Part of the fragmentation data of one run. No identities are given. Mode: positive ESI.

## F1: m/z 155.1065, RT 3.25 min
mz = np.array([101.060,107.086,109.065,109.101,111.081,113.060,113.096,113.964,119.086,127.112,131.974,137.096,155.106])
intensity = np.array([8.8,2.9,3.7,100.0,3.3,16.4,3.5,11.3,31.4,28.2,2.2,35.8,28.6])

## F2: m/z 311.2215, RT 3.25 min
mz = np.array([105.070,107.086,109.101,121.101,123.081,125.096,127.075,127.112,133.101,135.117,147.117,149.096,151.112,155.106,165.127,175.148,189.127,193.158,211.169,225.112,275.200,293.211])
intensity = np.array([44.4,93.7,42.3,29.2,67.2,95.9,31.8,100.0,38.1,31.0,36.7,42.4,36.5,65.8,48.9,57.9,64.6,80.5,27.2,40.3,58.6,38.2])

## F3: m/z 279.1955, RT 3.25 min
mz = np.array([105.070,107.086,109.065,109.101,111.081,119.086,123.081,125.096,127.112,133.101,135.081,135.117,145.101,147.117,149.023,149.096,155.107,163.112,175.111,193.158,261.148,261.184])
intensity = np.array([18.0,27.4,92.0,12.3,18.1,10.7,10.2,18.3,39.8,12.5,9.7,10.1,9.7,13.9,100.0,9.5,26.0,9.5,38.7,16.7,9.6,9.8])

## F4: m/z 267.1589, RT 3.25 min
mz = np.array([105.070,107.086,109.065,119.086,121.101,123.080,125.096,127.112,133.101,137.096,145.101,163.111,165.091,171.116,183.101,189.127,191.106,207.139,209.117,231.138,249.148,267.157])
intensity = np.array([33.2,39.4,37.0,39.6,53.4,45.8,31.4,49.6,39.2,32.4,42.9,46.1,36.1,34.1,44.0,39.2,52.8,31.3,70.8,59.4,76.4,100.0])

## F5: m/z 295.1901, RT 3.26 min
mz = np.array([107.086,121.065,121.101,123.081,125.060,127.112,135.117,145.101,149.096,155.106,163.112,173.096,179.106,181.122,191.107,209.117,211.075,237.091,259.169,277.120,277.180,295.188])
intensity = np.array([4.9,4.8,11.7,5.7,24.8,23.5,6.0,5.0,5.3,10.5,17.7,6.0,5.0,16.4,22.3,100.0,6.8,4.9,5.1,4.4,6.8,8.3])

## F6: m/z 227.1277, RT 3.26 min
mz = np.array([105.070,107.049,107.086,109.101,117.070,119.086,121.065,121.101,123.081,125.060,125.096,133.101,135.081,135.117,145.101,149.132,151.112,163.112,181.122,209.117,209.154,227.128])
intensity = np.array([4.5,5.0,19.1,15.1,4.2,8.8,4.3,17.4,9.9,4.5,7.2,7.2,4.8,60.4,29.8,4.1,9.8,100.0,20.7,4.7,7.1,66.9])

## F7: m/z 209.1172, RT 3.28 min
mz = np.array([105.070,107.049,107.086,109.065,109.101,117.070,119.086,121.065,121.101,123.080,125.060,133.101,135.081,135.117,145.101,149.060,151.111,153.091,163.111,173.132,177.054,191.143])
intensity = np.array([14.2,16.9,57.2,11.3,8.3,17.9,26.2,26.3,27.1,11.7,16.0,17.0,9.3,100.0,70.9,19.7,9.2,12.6,83.0,8.1,12.7,11.0])

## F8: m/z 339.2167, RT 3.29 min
mz = np.array([107.086,109.065,119.086,123.080,125.096,127.112,133.101,135.080,137.096,141.091,147.117,149.096,151.076,153.091,155.106,167.070,175.112,179.106,303.159,303.195,321.167,339.212])
intensity = np.array([43.4,59.9,26.7,54.4,65.8,60.3,31.6,42.5,41.7,29.8,31.0,37.9,36.0,83.0,49.6,31.3,28.0,32.3,38.1,43.4,31.9,100.0])

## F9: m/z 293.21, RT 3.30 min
mz = np.array([105.070,107.086,109.101,119.086,121.101,123.080,125.096,127.112,133.101,135.117,137.096,145.101,147.117,149.096,151.112,155.106,165.127,175.148,189.127,193.159,275.200,293.210])
intensity = np.array([55.3,100.0,23.4,30.6,23.9,66.9,55.3,88.8,35.4,30.4,22.1,22.0,31.9,40.9,25.1,36.2,29.4,63.2,59.3,49.8,39.8,24.1])

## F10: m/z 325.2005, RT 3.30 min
mz = np.array([107.049,107.086,109.065,113.060,119.086,120.081,121.065,123.080,125.096,127.112,131.049,133.101,135.080,137.096,149.060,149.096,165.090,173.096,179.106,289.179,307.191,325.198])
intensity = np.array([80.0,19.8,30.1,20.7,19.4,21.1,22.5,39.3,31.0,20.5,46.5,22.9,20.0,23.0,20.1,19.3,19.3,21.3,19.5,38.1,24.4,100.0])

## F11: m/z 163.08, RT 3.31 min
mz = np.array([105.034,116.966,131.049,139.982,145.065])
intensity = np.array([81.8,25.7,2.0,100.0,3.0])

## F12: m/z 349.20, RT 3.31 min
mz = np.array([105.070,107.049,107.086,109.065,119.086,123.080,133.065,135.080,145.064,145.101,147.080,165.091,173.059,181.049,183.101,187.111,189.127,249.146,251.124,305.174,331.191,349.198])
intensity = np.array([2.3,20.3,2.5,2.0,2.1,2.9,3.7,2.0,3.0,2.3,4.9,3.0,21.4,3.4,3.0,2.5,2.4,2.3,2.1,3.5,3.1,100.0])

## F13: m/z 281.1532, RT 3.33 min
mz = np.array([107.049,127.112,135.080,137.096,147.044,151.112,155.107,159.081,177.091,183.080,195.101,197.059,199.075,207.080,211.075,213.091,225.091,239.106,245.154,263.142,263.167,281.152])
intensity = np.array([3.1,15.0,2.5,2.4,2.3,2.5,7.9,3.8,9.3,2.7,5.3,22.5,11.7,2.8,100.0,5.6,32.8,9.4,4.8,3.1,2.2,37.3])

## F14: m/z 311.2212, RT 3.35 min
mz = np.array([105.070,107.086,109.102,119.086,123.081,125.096,127.075,127.112,133.101,135.117,137.096,147.117,149.096,151.111,155.106,165.127,175.148,189.127,193.159,211.169,275.200,293.210])
intensity = np.array([54.1,91.8,42.1,23.7,47.8,100.0,22.4,80.3,27.6,24.3,20.6,32.7,25.6,27.2,59.9,39.1,72.7,58.2,95.4,42.6,43.5,33.3])

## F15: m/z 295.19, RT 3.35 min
mz = np.array([107.086,119.086,121.065,121.101,123.081,125.060,127.112,135.117,145.101,149.096,155.106,163.111,173.096,179.106,181.122,183.138,191.106,197.117,209.117,259.169,277.179,295.188])
intensity = np.array([4.0,4.1,3.7,9.9,5.3,22.9,21.5,5.0,3.1,3.9,8.5,16.0,4.8,4.5,16.7,3.7,21.6,3.6,100.0,3.7,6.2,3.6])

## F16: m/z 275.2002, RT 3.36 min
mz = np.array([105.070,107.086,109.065,109.101,119.086,121.101,123.081,131.086,133.101,135.080,137.132,145.101,147.117,149.096,159.117,161.132,171.117,173.133,189.127,217.159,257.190,275.200])
intensity = np.array([22.2,21.1,11.3,13.8,25.3,9.5,11.0,14.0,26.7,12.2,10.8,16.9,38.8,12.7,13.2,10.0,14.4,11.8,100.0,14.4,19.7,70.2])

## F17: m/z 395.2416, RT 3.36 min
mz = np.array([107.086,109.065,119.086,121.101,123.080,125.096,127.076,127.112,133.101,135.080,137.096,145.101,147.117,149.096,153.091,155.106,163.111,165.091,173.132,209.116,377.193,395.240])
intensity = np.array([21.3,20.6,14.9,18.7,20.2,31.9,18.2,34.0,19.0,15.0,16.2,14.2,16.1,20.8,19.3,16.1,16.1,14.7,17.3,20.8,23.5,100.0])

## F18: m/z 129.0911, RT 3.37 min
mz = np.array([101.060,105.892,111.081,111.969,129.091])
intensity = np.array([4.9,2.6,38.0,11.1,100.0])

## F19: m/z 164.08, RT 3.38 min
mz = np.array([105.034,106.037,108.045,108.081,116.966,117.966,139.982,140.982,146.096,164.079])
intensity = np.array([43.4,100.0,2.4,2.9,4.8,7.8,9.8,28.3,2.3,55.1])

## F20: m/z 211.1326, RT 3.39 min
mz = np.array([101.060,105.034,105.070,107.086,109.065,113.060,119.086,123.117,125.096,133.101,135.117,141.091,147.117,149.060,151.112,153.091,157.101,165.127,175.112,175.148,193.122,211.131])
intensity = np.array([31.4,22.7,46.8,51.3,17.0,53.8,37.4,19.8,96.0,100.0,62.5,19.5,54.6,38.9,27.1,39.4,23.2,20.0,49.2,53.5,53.6,17.2])

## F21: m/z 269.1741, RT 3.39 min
mz = np.array([105.070,107.086,108.045,109.065,109.101,111.081,119.086,121.101,123.081,123.117,125.096,131.086,133.101,135.117,149.096,149.132,159.117,165.127,177.127,233.153,251.165,269.174])
intensity = np.array([35.9,100.0,28.1,25.2,29.9,29.9,24.8,45.3,25.2,28.6,25.1,64.8,44.4,39.7,43.0,70.5,62.2,40.3,24.9,58.3,36.3,54.5])

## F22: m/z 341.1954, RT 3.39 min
mz = np.array([105.070,107.086,109.065,109.101,111.081,121.101,123.081,125.096,127.112,133.101,135.080,137.060,137.096,141.091,149.096,153.091,155.106,182.117,287.163,305.173,305.211,341.191])
intensity = np.array([24.4,41.6,37.6,32.2,35.6,24.7,30.9,34.1,100.0,26.9,57.4,24.7,24.0,24.2,26.6,75.9,71.1,23.4,28.8,25.4,25.3,39.0])

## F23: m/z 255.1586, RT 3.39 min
mz = np.array([107.086,109.065,109.101,111.081,121.101,123.081,125.096,133.101,135.117,137.096,141.091,149.096,149.133,153.091,169.086,173.132,191.058,191.143,209.152,219.137,237.104,237.148])
intensity = np.array([44.7,18.3,17.2,18.0,29.9,31.1,11.6,26.0,53.8,23.6,30.9,17.5,11.0,25.9,100.0,17.2,11.0,29.2,11.1,24.2,10.7,22.9])

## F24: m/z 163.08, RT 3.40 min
mz = np.array([105.034,139.982])
intensity = np.array([100.0,10.1])

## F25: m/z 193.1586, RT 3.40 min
mz = np.array([105.070,107.086,109.065,109.102,111.080,119.086,121.101,123.081,123.117,133.065,133.101,135.081,135.117,137.096,147.117,151.112,157.100,161.060,175.112,175.148,184.093,193.158])
intensity = np.array([14.1,21.4,2.8,2.7,2.2,19.7,3.5,3.3,5.4,7.4,43.2,2.4,100.0,6.5,10.1,3.0,2.3,12.4,5.2,51.4,2.7,29.8])

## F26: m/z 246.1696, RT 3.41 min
mz = np.array([102.055,105.034,105.070,109.102,120.066,123.117,125.096,127.111,132.102,147.117,151.112,165.127,191.059,193.122,197.013,200.108,200.164,211.134,226.103,228.103,229.074,229.144])
intensity = np.array([55.4,35.8,5.4,7.5,100.0,6.9,24.5,21.2,90.7,21.7,9.1,10.7,9.5,6.8,11.4,9.0,63.5,6.1,6.6,5.3,6.0,83.4])

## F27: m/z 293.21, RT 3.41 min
mz = np.array([105.070,107.086,109.101,119.086,121.101,123.080,125.096,127.112,133.101,135.117,147.117,149.096,151.112,155.107,159.116,163.111,175.148,189.127,193.158,275.163,275.200,293.210])
intensity = np.array([53.2,95.1,41.7,37.4,36.4,88.1,81.6,100.0,48.1,38.9,51.8,77.9,49.5,49.8,33.1,32.1,41.9,65.9,33.4,36.3,71.2,49.7])

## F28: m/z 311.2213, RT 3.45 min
mz = np.array([105.070,107.086,109.101,119.086,121.101,123.081,125.060,125.096,127.075,127.112,133.101,145.101,149.096,151.111,153.091,155.106,163.112,165.127,181.122,189.127,275.200,293.210])
intensity = np.array([8.3,16.8,10.6,8.9,9.2,15.4,10.3,100.0,8.0,14.8,11.1,7.9,11.2,8.2,9.5,12.5,10.1,8.3,12.5,10.4,15.5,10.7])

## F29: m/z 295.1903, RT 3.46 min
mz = np.array([107.086,109.065,109.102,119.086,121.101,123.081,125.060,125.096,127.112,133.101,135.117,147.117,149.133,155.106,163.112,173.096,181.122,191.106,209.117,259.169,277.179,295.188])
intensity = np.array([17.2,8.8,9.6,11.6,23.6,9.8,25.7,11.0,27.5,12.0,14.6,10.1,10.5,11.8,20.7,10.1,16.3,24.5,100.0,11.3,13.1,12.1])

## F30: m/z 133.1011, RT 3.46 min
mz = np.array([103.055,105.070,115.055,118.078,131.086,133.101])
intensity = np.array([2.1,64.5,2.0,1.3,4.1,100.0])

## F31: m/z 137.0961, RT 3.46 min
mz = np.array([102.073,105.034,108.057,109.065,109.101,119.049,119.086,122.036,122.073,137.096])
intensity = np.array([2.9,2.8,2.7,22.9,27.1,4.7,18.3,15.3,3.6,100.0])

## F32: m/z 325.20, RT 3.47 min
mz = np.array([105.070,107.086,109.065,109.102,111.081,119.086,121.065,121.102,123.080,125.096,131.086,135.080,137.096,139.075,145.101,149.096,163.111,261.184,271.169,289.179,307.190,325.197])
intensity = np.array([11.7,18.1,16.3,14.6,13.5,14.0,26.3,13.8,21.5,14.0,10.9,11.5,14.2,10.7,10.3,14.0,15.5,11.1,13.8,25.9,21.9,100.0])

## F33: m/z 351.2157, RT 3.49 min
mz = np.array([101.060,107.086,109.102,111.081,121.101,125.096,133.101,137.096,147.117,149.096,165.091,167.106,183.102,189.127,195.101,209.117,251.125,275.163,293.174,315.194,333.205,351.214])
intensity = np.array([4.5,6.2,5.1,5.1,5.0,5.5,4.3,4.1,5.4,7.0,4.6,6.1,10.4,4.7,4.4,13.5,4.7,4.5,10.7,5.6,9.6,100.0])

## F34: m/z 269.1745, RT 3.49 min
mz = np.array([105.070,107.086,109.101,111.081,117.070,121.101,123.117,125.096,127.112,131.085,133.101,135.117,147.117,149.096,149.132,153.127,155.106,159.117,165.127,177.127,195.138,269.174])
intensity = np.array([20.5,74.8,20.7,26.2,26.9,50.3,16.3,16.6,32.4,44.1,43.6,41.2,20.6,16.3,91.5,19.0,17.8,100.0,74.8,40.6,18.5,73.9])

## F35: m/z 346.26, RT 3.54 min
mz = np.array([105.070,107.086,109.101,119.086,121.101,123.081,125.096,133.101,135.117,145.101,147.117,149.096,149.132,155.106,159.117,163.111,173.117,177.127,189.113,195.138,257.189,275.200])
intensity = np.array([25.3,58.3,46.3,29.1,28.1,28.8,42.0,54.0,25.5,20.8,31.2,43.0,53.7,45.5,42.9,22.2,76.9,25.5,26.9,70.2,20.0,100.0])

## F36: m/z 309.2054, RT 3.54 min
mz = np.array([105.034,107.086,109.065,109.101,121.101,123.081,125.096,127.112,133.101,135.080,137.096,145.101,147.117,155.106,163.112,165.091,193.122,205.122,223.132,273.184,291.195,309.203])
intensity = np.array([8.4,9.8,14.3,8.0,8.5,16.9,10.5,15.1,7.1,7.5,7.5,7.5,7.4,7.3,14.1,8.0,9.3,52.4,23.6,15.3,34.4,100.0])

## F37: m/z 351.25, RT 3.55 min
mz = np.array([105.070,107.086,109.065,109.101,111.081,119.086,121.101,125.096,133.101,147.116,149.096,151.112,161.132,165.127,171.117,183.101,189.127,195.101,209.116,277.216,315.195,333.206])
intensity = np.array([60.5,79.2,54.1,58.8,100.0,68.0,74.9,77.2,64.7,87.0,59.3,75.4,79.5,56.2,52.7,80.8,61.2,56.0,79.7,97.5,63.2,80.7])

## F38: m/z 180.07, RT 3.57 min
mz = np.array([105.034,106.037,112.991,115.007,131.001,133.017,151.028,173.048])
intensity = np.array([100.0,3.7,3.1,5.0,3.0,14.2,7.4,5.8])

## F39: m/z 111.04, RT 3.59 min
mz = np.array([109.883,111.044,111.081])
intensity = np.array([3.4,37.4,100.0])

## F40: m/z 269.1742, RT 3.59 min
mz = np.array([105.070,107.086,109.101,111.081,117.070,121.101,123.117,125.096,127.112,131.086,133.101,135.080,135.117,147.117,149.132,159.117,161.132,165.127,177.127,179.143,195.138,269.174])
intensity = np.array([13.6,63.4,11.7,24.1,26.0,43.4,12.7,10.2,11.6,30.7,49.3,9.9,37.6,11.7,100.0,99.6,19.9,22.4,51.4,10.2,20.6,83.5])

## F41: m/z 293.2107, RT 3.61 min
mz = np.array([105.070,107.086,109.065,109.101,119.086,121.101,123.081,125.096,131.086,133.101,145.101,147.117,149.096,151.112,159.117,163.111,229.195,239.179,247.205,257.190,275.200,293.211])
intensity = np.array([26.3,40.5,14.4,19.2,27.8,21.0,11.3,17.6,14.9,31.7,21.6,34.0,24.1,13.1,19.4,18.3,13.7,15.0,13.7,21.3,100.0,14.7])

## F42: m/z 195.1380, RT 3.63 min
mz = np.array([105.070,107.049,107.086,109.065,109.101,111.081,117.070,119.085,121.065,121.101,123.117,131.085,133.101,135.080,135.117,137.095,149.096,149.132,151.111,159.117,177.127,195.137])
intensity = np.array([15.0,10.7,55.8,9.4,11.8,15.6,30.0,10.3,15.5,32.3,7.2,31.9,81.4,16.6,100.0,6.8,11.9,62.6,12.2,63.8,51.6,82.4])

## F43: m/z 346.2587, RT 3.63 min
mz = np.array([105.070,107.086,109.101,119.086,121.101,125.096,131.085,133.101,135.117,145.101,147.117,149.096,149.132,155.106,159.117,173.117,173.132,177.127,189.112,195.138,257.190,275.200])
intensity = np.array([24.5,60.1,44.2,25.2,30.7,45.1,18.9,49.3,30.1,20.5,29.2,27.9,64.4,39.9,40.0,64.4,17.5,24.6,18.5,72.9,18.0,100.0])

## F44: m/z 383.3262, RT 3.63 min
mz = np.array([105.070,107.086,109.101,111.081,119.086,121.101,123.081,125.096,133.101,138.128,139.111,149.096,175.148,189.112,217.195,227.127,259.206,267.068,330.279,347.305,348.289,365.316])
intensity = np.array([6.4,8.8,6.7,7.1,9.1,8.7,6.9,16.0,9.2,6.9,8.4,8.2,8.3,7.9,14.9,7.6,11.3,7.2,100.0,63.9,72.5,68.2])

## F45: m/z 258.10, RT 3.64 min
mz = np.array([104.107,105.034,124.046,125.054,136.064,145.069,157.051,160.990,163.075,173.048,179.001,189.043,191.059,197.012,197.082,198.015,209.069,215.022,230.117,237.043,255.054])
intensity = np.array([4.5,46.6,4.2,2.0,6.2,9.1,4.8,3.1,2.9,5.9,20.5,4.5,17.4,100.0,5.2,3.7,5.3,38.1,3.0,7.6,2.9])

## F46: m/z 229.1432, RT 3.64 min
mz = np.array([103.039,109.101,111.081,119.086,137.096,155.106,173.117,229.143])
intensity = np.array([2.1,100.0,4.9,8.1,6.4,16.7,22.1,34.9])

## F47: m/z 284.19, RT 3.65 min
mz = np.array([105.034,106.037,120.081,124.085,163.075,166.086,182.096,197.012,215.023,222.998,243.091,244.064,248.173,266.116])
intensity = np.array([42.0,16.1,32.0,5.4,100.0,10.2,5.6,9.8,5.8,4.4,4.5,7.3,4.3,7.3])

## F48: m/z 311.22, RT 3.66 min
mz = np.array([105.070,107.086,109.101,111.081,119.086,121.101,123.081,125.096,133.101,135.117,137.096,145.101,147.117,149.096,151.112,159.117,163.111,165.127,189.127,275.200,293.174,293.210])
intensity = np.array([38.3,85.9,50.7,32.8,47.2,50.7,48.6,91.4,60.9,31.8,31.7,33.2,35.2,52.4,38.6,36.6,40.9,35.6,33.7,100.0,32.1,72.6])

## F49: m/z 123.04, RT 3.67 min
mz = np.array([100.025,105.034,108.057,117.966,121.102])
intensity = np.array([9.3,100.0,3.0,9.7,2.1])

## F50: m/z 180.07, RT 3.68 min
mz = np.array([105.034,106.037,112.991,115.007,131.002,133.017,134.104,149.012,171.033,173.048,174.986])
intensity = np.array([100.0,2.2,5.1,4.3,6.9,7.2,2.1,2.3,4.5,12.5,2.1])

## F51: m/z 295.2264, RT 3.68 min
mz = np.array([105.070,107.086,109.101,111.081,119.086,121.101,123.081,125.096,127.075,133.101,135.117,147.117,149.132,151.112,161.132,163.111,165.127,179.143,209.117,259.205,277.216,295.226])
intensity = np.array([29.9,50.3,35.4,40.2,33.7,45.4,21.9,54.0,21.0,37.6,37.4,40.8,28.3,59.4,30.0,26.3,36.1,19.7,23.4,23.9,100.0,21.7])

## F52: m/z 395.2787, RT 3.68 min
mz = np.array([107.086,109.065,109.101,121.101,123.081,125.096,127.075,127.112,133.101,135.081,147.117,153.091,155.106,159.117,163.111,165.091,171.116,173.132,193.122,209.117,211.132,395.280])
intensity = np.array([48.3,41.7,32.7,30.3,39.4,83.4,35.1,100.0,51.9,30.8,40.7,69.5,59.9,37.2,31.4,30.2,33.6,39.9,44.6,55.9,38.5,36.4])

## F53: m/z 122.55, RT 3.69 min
mz = np.array([100.025,105.034,105.070,116.967,117.966])
intensity = np.array([54.6,100.0,10.9,91.1,18.9])

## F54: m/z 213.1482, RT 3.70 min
mz = np.array([105.070,107.086,109.065,109.102,111.081,117.070,119.085,121.065,121.101,123.117,125.096,131.086,133.101,135.080,135.117,149.132,151.111,153.091,159.117,167.142,177.127,195.138])
intensity = np.array([11.9,70.5,7.0,10.3,23.2,23.3,7.5,7.4,39.3,17.5,5.2,24.9,48.1,7.0,52.7,100.0,6.9,6.7,47.9,6.9,19.8,27.8])

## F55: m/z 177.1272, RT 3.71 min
mz = np.array([105.070,107.049,107.086,109.065,111.080,117.033,117.070,119.086,121.065,121.101,131.085,133.101,135.080,135.117,145.028,149.023,149.059,149.096,149.132,159.080,159.117,177.127])
intensity = np.array([6.7,1.6,8.1,2.0,1.3,1.0,11.6,3.1,1.6,5.5,13.2,21.9,3.6,7.2,4.4,4.4,1.8,1.7,16.0,1.3,42.1,100.0])

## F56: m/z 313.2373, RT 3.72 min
mz = np.array([105.070,107.086,109.101,111.081,119.086,121.101,123.080,125.096,133.101,135.117,137.096,139.112,147.117,149.132,151.112,161.132,165.127,249.221,259.206,277.216,295.133,295.226])
intensity = np.array([28.2,62.6,60.0,45.9,33.3,57.0,27.9,48.5,48.0,53.6,28.1,47.6,55.9,58.9,40.3,29.6,45.9,22.1,21.9,100.0,35.2,22.2])

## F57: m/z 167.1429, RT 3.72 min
mz = np.array([102.971,107.086,109.065,109.101,111.081,121.101,123.117,125.060,125.096,131.085,149.023,149.096,149.132,167.143])
intensity = np.array([1.8,16.4,2.4,5.5,12.8,13.0,3.2,2.5,3.8,1.5,4.2,6.3,69.9,100.0])

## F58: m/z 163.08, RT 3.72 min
mz = np.array([105.034,116.966,131.049,139.982])
intensity = np.array([89.1,24.2,2.4,100.0])

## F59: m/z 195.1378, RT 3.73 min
mz = np.array([105.070,107.086,109.065,109.101,111.081,117.070,119.085,121.065,121.101,123.117,131.086,133.101,135.081,135.117,149.096,149.132,151.112,159.117,177.127,195.138])
intensity = np.array([16.6,56.0,6.1,7.3,14.7,31.0,6.2,15.3,25.3,8.0,28.7,100.0,9.7,95.6,4.9,75.9,13.9,59.9,48.9,96.7])

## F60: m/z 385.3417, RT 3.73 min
mz = np.array([107.086,109.101,121.101,125.096,133.101,139.111,155.106,173.117,193.122,226.180,245.046,267.067,275.199,285.077,293.210,332.294,349.145,349.321,350.305,367.332,368.315,385.341])
intensity = np.array([8.4,14.7,6.7,10.3,6.4,6.7,6.3,6.6,8.1,7.6,9.1,27.8,6.6,15.8,15.8,28.4,9.5,35.3,100.0,60.5,32.9,72.0])

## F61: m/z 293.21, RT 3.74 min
mz = np.array([105.070,107.086,109.065,109.101,119.086,121.101,123.042,123.081,125.096,131.085,133.101,137.096,145.101,147.117,149.096,151.112,159.117,163.111,177.127,257.189,275.200,293.210])
intensity = np.array([38.4,59.0,33.6,41.5,48.1,43.2,28.4,50.9,38.5,27.7,43.1,36.0,33.9,48.6,66.7,97.3,32.6,44.9,32.6,27.6,100.0,90.2])

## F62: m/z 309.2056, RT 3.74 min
mz = np.array([107.086,109.101,119.086,123.081,125.096,133.101,135.080,137.096,145.101,147.117,149.060,149.096,151.111,153.091,163.112,165.091,175.112,193.122,245.189,273.185,291.195,309.203])
intensity = np.array([26.9,19.8,22.3,37.0,34.6,21.0,22.0,22.7,17.7,18.6,30.1,18.5,20.9,17.1,17.0,18.7,21.9,23.3,16.8,50.3,73.6,100.0])

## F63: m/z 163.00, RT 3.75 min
mz = np.array([105.034,116.966,131.049,139.982])
intensity = np.array([79.9,25.5,3.1,100.0])

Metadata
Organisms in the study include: Homo sapiens, Felis catus
Instrument: qExactive
Preparation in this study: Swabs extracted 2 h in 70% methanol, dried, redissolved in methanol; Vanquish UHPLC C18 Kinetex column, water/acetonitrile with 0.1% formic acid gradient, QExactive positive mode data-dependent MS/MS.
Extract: 70% methanol swab extract
Method: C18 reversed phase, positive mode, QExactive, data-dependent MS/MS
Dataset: Fermentation Festival Samples GNPS
